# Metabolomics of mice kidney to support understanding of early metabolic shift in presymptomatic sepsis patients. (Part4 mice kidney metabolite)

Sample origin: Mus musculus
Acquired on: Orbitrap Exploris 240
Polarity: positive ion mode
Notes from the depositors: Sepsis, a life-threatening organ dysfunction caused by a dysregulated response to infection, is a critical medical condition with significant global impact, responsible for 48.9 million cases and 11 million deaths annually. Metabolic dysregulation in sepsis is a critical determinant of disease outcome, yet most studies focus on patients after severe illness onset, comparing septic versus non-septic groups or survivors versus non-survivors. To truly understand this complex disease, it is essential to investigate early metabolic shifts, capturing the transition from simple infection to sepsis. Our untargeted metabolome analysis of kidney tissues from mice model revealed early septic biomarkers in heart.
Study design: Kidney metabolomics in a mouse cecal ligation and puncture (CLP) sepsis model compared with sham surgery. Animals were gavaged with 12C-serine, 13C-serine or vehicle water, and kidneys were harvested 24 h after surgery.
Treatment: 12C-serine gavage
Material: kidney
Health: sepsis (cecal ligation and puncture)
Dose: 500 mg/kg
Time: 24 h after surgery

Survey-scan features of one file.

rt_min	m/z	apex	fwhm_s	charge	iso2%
7.88	254.994	5.7e5	3	-	-
7.89	174.992	1.5e6	3	-	-
7.89	534.255	9.7e5	3	-	-
7.89	176.989	4.5e5	3	-	-
7.89	268.238	2.3e5	3	-	-
7.90	392.228	5.1e5	3	-	-
7.90	244.206	3.6e5	4	-	-
7.90	314.850	3.4e5	90	-	-
7.90	207.174	1.9e5	9	-	-
7.92	308.186	4.1e5	3	-	-
7.92	210.185	2.9e5	3	-	-
7.92	267.195	2.3e5	20	-	-
7.92	179.143	1.9e5	7	-	-
7.93	266.139	8.2e5	3	-	-
7.93	202.180	6.5e5	3	-	-
7.93	242.212	5.1e5	3	-	-
7.96	620.292	9.3e5	3	-	-
7.97	225.149	1.5e6	3	-	-
7.97	396.275	3.2e5	3	-	-
7.97	311.185	2.3e5	3	-	-
7.98	81.070	1.2e6	3	-	-
7.98	139.148	1.2e6	3	-	-
7.98	179.107	7.6e5	3	-	-
7.98	177.127	7.2e5	3	-	-
7.98	309.204	6.6e5	4	-	-
7.98	135.080	5.8e5	3	-	-
7.98	97.101	5.0e5	3	-	-
7.98	277.178	3.5e5	6	-	-
7.98	205.159	2.8e5	5	-	-
7.98	217.143	2.5e5	9	-	-
7.99	427.317	3.9e5	3	-	-
7.99	187.148	3.3e5	4	-	-
8.01	225.196	1.3e6	3	-	-
8.01	209.154	1.1e6	4	-	-
8.01	228.269	8.5e5	3	-	-
8.01	369.384	3.7e5	15	-	-
8.01	213.149	3.0e5	14	-	-
8.01	285.206	2.8e5	5	-	-
8.01	213.185	1.9e5	18	-	-
8.02	490.265	4.1e5	3	-	-
8.02	339.214	2.8e5	4	-	-
8.02	297.242	2.5e5	6	-	-
8.02	307.188	2.2e5	3	-	-
8.03	318.281	4.3e5	3	-	-
8.03	295.191	4.0e5	3	-	-
8.03	446.239	4.0e5	3	-	-
8.03	238.142	3.5e5	3	-	-
8.03	226.952	2.9e5	68	-	-
8.03	299.062	2.1e5	6	-	-
8.03	287.233	1.9e5	3	-	-
8.04	198.185	6.3e5	3	-	-
8.07	288.290	9.8e5	6	-	-
8.07	227.201	7.3e5	3	-	-
8.07	384.275	3.4e5	5	-	-
8.07	223.169	3.0e5	22	-	-
8.07	194.116	2.2e5	58	-	-
8.08	302.269	1.6e6	3	-	-
8.08	361.327	1.0e6	20	1	-
8.08	437.194	9.8e5	3	-	-
8.08	376.298	9.0e5	18	-	-
8.08	119.086	8.6e5	3	-	-
8.08	446.254	7.8e5	3	-	-
8.08	381.298	5.3e5	60	1	-
8.08	184.170	4.5e5	3	-	-
8.08	460.270	4.4e5	3	-	-
8.08	319.175	4.2e5	3	-	-
8.08	281.138	3.9e5	3	-	-
8.08	453.168	3.1e5	3	-	-
8.08	251.173	3.0e5	3	-	-
8.08	450.825	2.0e5	60	-	-
8.09	249.206	1.6e6	4	1	-
8.09	620.363	4.4e5	3	-	-
8.09	173.154	3.5e5	4	-	-
8.09	271.188	3.4e5	5	-	-
8.09	115.112	2.2e5	3	-	-
8.10	219.138	8.0e5	3	-	-
8.10	254.211	3.5e5	4	-	-
8.11	230.248	7.7e5	3	-	-
8.11	267.157	2.4e5	4	-	-
8.11	225.091	2.2e5	3	-	-
8.12	214.253	5.0e5	4	-	-
8.12	217.122	3.5e5	5	-	-
8.12	283.188	3.2e5	4	-	-
8.12	331.217	2.9e5	5	-	-
8.13	129.055	7.7e5	3	-	-
8.13	189.112	7.3e5	3	-	-
8.13	253.180	4.7e5	5	-	-
8.13	143.070	4.1e5	3	-	-
8.14	249.146	9.5e5	3	-	-
8.14	706.329	6.3e5	3	1	-
8.14	430.347	4.2e5	3	-	-
8.14	177.127	4.1e5	4	-	-
8.14	135.117	3.9e5	4	-	-
8.14	200.237	3.4e5	3	-	-
8.14	149.132	3.0e5	4	-	-
8.14	377.301	2.9e5	12	-	-
8.14	219.174	2.9e5	6	-	-
8.14	253.141	2.8e5	5	-	-
8.15	221.117	1.2e6	3	-	-
8.15	310.235	8.8e5	3	1	-
8.15	277.180	8.3e5	3	-	-
8.15	149.096	4.8e5	3	-	-
8.15	201.127	3.7e5	3	-	-
8.15	153.127	3.2e5	4	-	-
8.15	149.060	2.9e5	3	-	-
8.15	294.206	2.7e5	5	-	-
8.15	294.183	2.1e5	3	-	-
8.15	243.243	1.9e5	3	-	-
8.16	278.209	1.2e6	3	-	-
8.16	290.269	1.1e6	3	-	-
8.16	135.080	8.7e5	3	-	-
8.16	239.201	2.2e5	5	-	-
8.17	387.193	3.3e5	3	-	-
8.17	182.009	1.9e5	3	-	-
8.21	451.353	2.7e5	3	-	-
8.22	347.125	1.4e6	5	1	-
8.22	311.128	5.1e5	3	-	-
8.22	223.075	3.3e5	3	-	-
8.22	363.099	2.4e5	5	-	-
8.23	230.248	5.2e5	3	-	-
8.24	177.055	7.4e5	3	-	-
8.24	163.039	4.4e5	5	-	-
8.24	129.127	3.6e5	3	-	-
8.24	217.144	2.4e5	5	-	-
8.25	239.162	1.1e6	4	-	-
8.25	251.127	4.0e5	4	-	-
8.25	203.143	3.8e5	3	-	-
8.26	601.877	1.0e6	3	-	-
8.26	111.117	9.6e5	5	-	-
8.26	623.890	8.8e5	3	2	-
8.26	304.300	7.4e5	3	-	-
8.26	263.082	5.3e5	4	-	-
8.27	491.309	1.4e6	3	-	-
8.27	315.093	9.7e5	3	-	-
8.27	229.143	7.9e5	3	-	-
8.27	224.062	7.8e5	3	-	-
8.27	332.120	5.4e5	3	-	-
8.27	298.082	4.4e5	3	-	-
8.27	135.117	4.1e5	4	-	-
8.27	99.008	3.9e5	3	-	-
8.27	299.079	3.1e5	3	-	-
8.27	343.209	2.3e5	3	-	-
8.27	173.078	2.0e5	28	-	-
8.28	288.290	1.5e6	3	1	-
8.28	469.296	1.4e6	3	2	-
8.28	337.075	8.7e5	3	-	-
8.28	447.283	8.3e5	3	-	-
8.28	299.062	5.9e5	3	-	-
8.28	430.888	5.0e5	3	-	-
8.28	225.061	4.5e5	3	-	-
8.28	288.253	4.4e5	3	-	-
8.28	432.885	3.9e5	3	-	-
8.28	428.891	2.9e5	3	-	-
8.28	452.871	2.9e5	3	-	-
8.28	290.209	2.3e5	5	-	-
8.28	454.867	2.1e5	3	-	-
8.29	268.227	6.9e5	3	-	-
8.29	744.453	5.4e5	3	-	-
8.29	656.401	4.3e5	3	1	-
8.29	90.977	3.9e5	90	-	-
8.29	568.347	2.2e5	3	-	-
8.29	243.195	1.9e5	9	-	-
8.32	325.201	5.4e5	4	-	-
8.32	167.143	3.9e5	3	-	-
8.32	337.272	3.9e5	11	-	-
8.32	711.440	2.8e5	8	2	-
8.32	567.364	2.8e5	3	-	-
8.33	667.414	9.3e5	3	2	-
8.33	689.427	5.3e5	3	2	-
8.33	185.154	4.3e5	3	-	-
8.33	279.195	2.4e5	3	-	-
8.33	267.157	2.3e5	3	-	-
8.33	149.132	2.1e5	8	-	-
8.34	249.183	1.1e6	3	-	-
8.34	209.190	8.3e5	3	-	-
8.34	153.127	3.3e5	3	-	-
8.35	191.179	8.6e5	4	-	-
8.35	310.201	6.8e5	3	-	-
8.35	315.157	3.0e5	3	-	-
8.35	620.531	2.5e5	58	-	-
8.36	294.206	1.1e6	3	-	-
8.36	221.117	6.2e5	3	-	-
8.36	920.559	6.0e5	3	1	-
8.36	272.258	3.6e5	3	-	-
8.36	277.180	3.4e5	4	-	-
8.36	964.584	3.3e5	3	1	-
8.36	438.769	2.6e5	3	-	-
8.36	237.185	2.6e5	8	-	-
8.37	832.506	1.4e6	4	1	16
8.37	876.532	1.1e6	3	1	-
8.37	403.257	7.3e5	3	2	-
8.37	682.291	5.8e5	60	1	-
8.37	304.894	4.6e5	79	-	-
8.37	119.034	4.5e5	3	-	-
8.37	416.756	2.7e5	3	-	-
8.37	460.781	2.6e5	6	-	-
8.38	231.159	1.5e6	3	1	-
8.38	175.096	7.8e5	3	-	-
8.38	101.023	4.9e5	3	-	-
8.38	269.173	4.8e5	3	-	-
